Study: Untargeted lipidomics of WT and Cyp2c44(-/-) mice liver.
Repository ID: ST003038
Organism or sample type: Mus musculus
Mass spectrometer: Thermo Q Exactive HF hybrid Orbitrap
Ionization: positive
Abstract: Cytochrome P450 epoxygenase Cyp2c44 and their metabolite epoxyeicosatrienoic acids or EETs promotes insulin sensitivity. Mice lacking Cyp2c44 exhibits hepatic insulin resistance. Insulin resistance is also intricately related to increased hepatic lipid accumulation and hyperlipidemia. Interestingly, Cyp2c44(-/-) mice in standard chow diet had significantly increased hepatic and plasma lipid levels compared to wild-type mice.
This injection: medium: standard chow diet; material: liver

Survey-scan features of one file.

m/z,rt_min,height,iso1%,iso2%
415.1722,1.50,1.3e6,-,-
425.1780,1.50,1.2e6,-,-
294.1910,1.50,1.2e6,-,-
469.2036,1.50,1.1e6,-,-
259.1177,1.50,1.1e6,-,-
320.1703,1.51,9.1e6,14,-
313.1629,1.51,8.2e6,-,-
257.1383,1.51,6.9e6,15,-
533.3249,1.51,6.0e6,-,-
248.1492,1.51,5.8e6,-,-
225.1121,1.51,5.7e6,-,-
315.1801,1.51,5.6e6,-,-
362.1807,1.51,5.5e6,-,-
350.1807,1.51,5.3e6,-,-
288.1442,1.51,4.9e6,-,-
406.2070,1.51,4.2e6,-,-
338.2171,1.51,4.0e6,-,-
245.1383,1.51,3.6e6,-,-
258.1337,1.51,3.6e6,-,-
242.1387,1.51,3.2e6,-,-
352.1963,1.51,3.1e6,-,-
329.1583,1.51,2.8e6,-,-
365.1570,1.51,2.5e6,-,-
327.1420,1.51,2.5e6,-,-
308.1702,1.51,2.4e6,-,-
395.2039,1.51,2.4e6,-,-
413.2156,1.51,2.1e6,-,-
497.2348,1.51,1.9e6,-,-
264.1441,1.51,1.9e6,-,-
317.1954,1.51,1.8e6,-,-
316.1391,1.51,1.7e6,-,-
315.1435,1.51,1.7e6,-,-
317.1597,1.51,1.6e6,-,-
415.1944,1.51,1.6e6,-,-
471.2195,1.51,1.6e6,-,-
307.1151,1.51,1.5e6,-,-
266.1598,1.51,1.4e6,-,-
424.2537,1.51,1.4e6,-,-
218.1387,1.51,1.3e6,-,-
244.1180,1.51,1.2e6,-,-
359.1693,1.51,1.1e6,-,-
495.2189,1.51,1.1e6,-,-
378.1757,1.51,1.1e6,-,-
207.1014,1.51,1.1e6,-,-
525.2663,1.51,1.1e6,-,-
351.1208,1.51,1.1e6,-,-
421.1832,1.51,1.0e6,-,-
404.2273,1.53,8.3e6,22,-
390.2484,1.53,5.2e6,25,-
381.1882,1.53,5.1e6,20,-
420.2227,1.53,4.7e6,-,-
209.1170,1.53,4.3e6,-,-
299.1488,1.53,4.3e6,-,-
399.1992,1.53,4.2e6,-,-
343.1739,1.53,4.2e6,-,-
374.1805,1.53,3.9e6,-,-
251.1271,1.53,3.8e6,-,-
203.2230,1.53,3.7e6,-,-
285.1327,1.53,3.6e6,-,-
281.1377,1.53,3.1e6,-,-
287.1487,1.53,3.1e6,-,-
300.1441,1.53,2.9e6,-,-
280.1754,1.53,2.8e6,-,-
367.1727,1.53,2.6e6,-,-
453.2090,1.53,2.5e6,-,-
474.2329,1.53,2.4e6,-,-
237.1121,1.53,2.4e6,-,-
506.2233,1.53,1.9e6,-,-
241.1070,1.53,1.9e6,-,-
373.2217,1.53,1.7e6,-,-
430.2065,1.53,1.7e6,-,-
413.1781,1.53,1.6e6,-,-
469.2406,1.53,1.6e6,-,-
393.1876,1.53,1.6e6,-,-
460.2175,1.53,1.5e6,-,-
467.2246,1.53,1.5e6,-,-
204.1229,1.53,1.4e6,-,-
256.1179,1.53,1.4e6,-,-
231.1227,1.53,1.4e6,-,-
323.0892,1.53,1.3e6,-,-
416.2447,1.53,1.3e6,-,-
375.2010,1.53,1.3e6,-,-
480.2438,1.53,1.2e6,-,-
429.2101,1.53,1.2e6,-,-
349.1613,1.53,1.2e6,-,-
492.2449,1.53,1.2e6,-,-
416.1915,1.53,1.2e6,-,-
473.2355,1.53,1.2e6,-,-
585.2885,1.53,1.2e6,-,-
469.1827,1.53,1.1e6,-,-
451.1931,1.53,1.1e6,-,-
437.1770,1.53,1.1e6,-,-
527.2450,1.53,1.1e6,-,-
509.2345,1.53,1.1e6,-,-
370.1856,1.53,1.1e6,-,-
276.1804,1.54,6.7e6,-,-
372.2011,1.54,5.9e6,20,-
388.1958,1.54,5.3e6,20,-
325.1632,1.54,4.8e6,-,-
323.1466,1.54,4.7e6,-,-
402.2115,1.54,4.4e6,-,-
422.2380,1.54,4.2e6,-,-
462.2328,1.54,3.8e6,25,-
366.2118,1.54,3.2e6,-,-
344.1695,1.54,3.2e6,-,-
215.1278,1.54,3.1e6,-,-
418.2070,1.54,3.1e6,-,-
476.2485,1.54,3.0e6,-,-
404.1911,1.54,2.8e6,-,-
397.1619,1.54,2.6e6,-,-
457.2410,1.54,2.5e6,-,-
439.2301,1.54,2.5e6,-,-
411.1990,1.54,2.4e6,-,-
306.1545,1.54,2.3e6,-,-
298.1648,1.54,2.3e6,-,-
259.1540,1.54,2.3e6,-,-
303.1799,1.54,2.3e6,-,-
437.2145,1.54,2.2e6,-,-
211.0963,1.54,1.9e6,-,-
436.2175,1.54,1.7e6,-,-
251.1852,1.54,1.6e6,-,-
335.1463,1.54,1.6e6,-,-
511.2504,1.54,1.5e6,-,-
371.1681,1.54,1.5e6,-,-
389.2165,1.54,1.4e6,-,-
213.2071,1.54,1.3e6,-,-
494.2604,1.54,1.3e6,-,-
496.2752,1.54,1.2e6,-,-
307.1521,1.54,1.2e6,-,-
485.2352,1.54,1.2e6,-,-
381.1308,1.54,1.1e6,-,-
471.1985,1.54,1.1e6,-,-
417.2101,1.54,1.0e6,-,-
483.2194,1.54,1.0e6,-,-
517.2614,1.54,1.0e6,-,-
229.1071,1.56,5.3e6,-,-
339.1204,1.56,3.6e6,-,-
328.1747,1.56,3.1e6,-,-
520.2749,1.56,2.7e6,-,-
379.1724,1.56,2.6e6,-,-
401.2158,1.56,2.4e6,-,-
464.2850,1.56,2.0e6,-,-
439.1933,1.56,1.8e6,-,-
534.2904,1.56,1.7e6,-,-
207.1378,1.56,1.6e6,-,-
518.2599,1.56,1.5e6,-,-
395.1462,1.56,1.4e6,-,-
426.2330,1.56,1.2e6,-,-
457.2036,1.56,1.1e6,-,-
239.1277,1.57,8.5e6,15,-
314.1591,1.57,5.3e6,-,-
358.1853,1.57,4.7e6,-,-
382.2435,1.57,3.7e6,-,-
295.1529,1.57,3.0e6,-,-
448.2174,1.57,2.2e6,-,-
480.2797,1.57,2.0e6,-,-
400.1958,1.57,1.6e6,-,-
386.1815,1.57,1.3e6,-,-
538.2860,1.57,1.3e6,-,-
354.2116,1.57,1.3e6,-,-
536.2703,1.57,1.1e6,-,-
504.2451,1.57,1.1e6,-,-
256.1544,1.59,9.3e6,14,-
387.1991,1.59,5.8e6,-,-
327.1799,1.59,4.2e6,-,-
331.1943,1.59,2.2e6,-,-
331.1753,1.59,2.0e6,-,-
403.1724,1.59,1.9e6,-,-
369.1309,1.59,1.9e6,-,-
221.1171,1.59,1.5e6,-,-
205.1220,1.59,1.1e6,-,-
270.1700,1.60,3.1e6,-,-
223.1328,1.60,2.9e6,-,-
265.1432,1.60,1.8e6,-,-
235.1327,1.60,1.5e6,-,-
253.1433,1.61,6.9e6,-,-
273.1695,1.61,6.6e6,16,-
357.1905,1.61,3.5e6,-,-
341.1363,1.61,2.2e6,-,-
540.3013,1.61,1.6e6,-,-
256.1623,1.61,1.4e6,-,-
388.2325,1.62,8.7e6,19,-
406.2432,1.62,8.1e6,25,-
241.1433,1.62,4.7e6,-,-
397.1831,1.62,4.2e6,-,-
482.2592,1.62,3.6e6,-,-
216.1594,1.62,1.9e6,-,-
460.2708,1.62,1.5e6,-,-
331.2109,1.62,1.5e6,-,-
515.2832,1.62,1.3e6,-,-
459.2579,1.62,1.3e6,-,-
290.1960,1.64,9.5e6,17,-
466.2641,1.64,7.1e6,26,-
446.2379,1.64,5.0e6,-,-
450.2329,1.64,3.9e6,36,-
413.1568,1.64,2.1e6,-,-
284.1491,1.64,2.0e6,-,-
424.2172,1.64,1.4e6,-,-
376.1963,1.65,1.1e7,19,-
464.2485,1.65,4.6e6,-,-
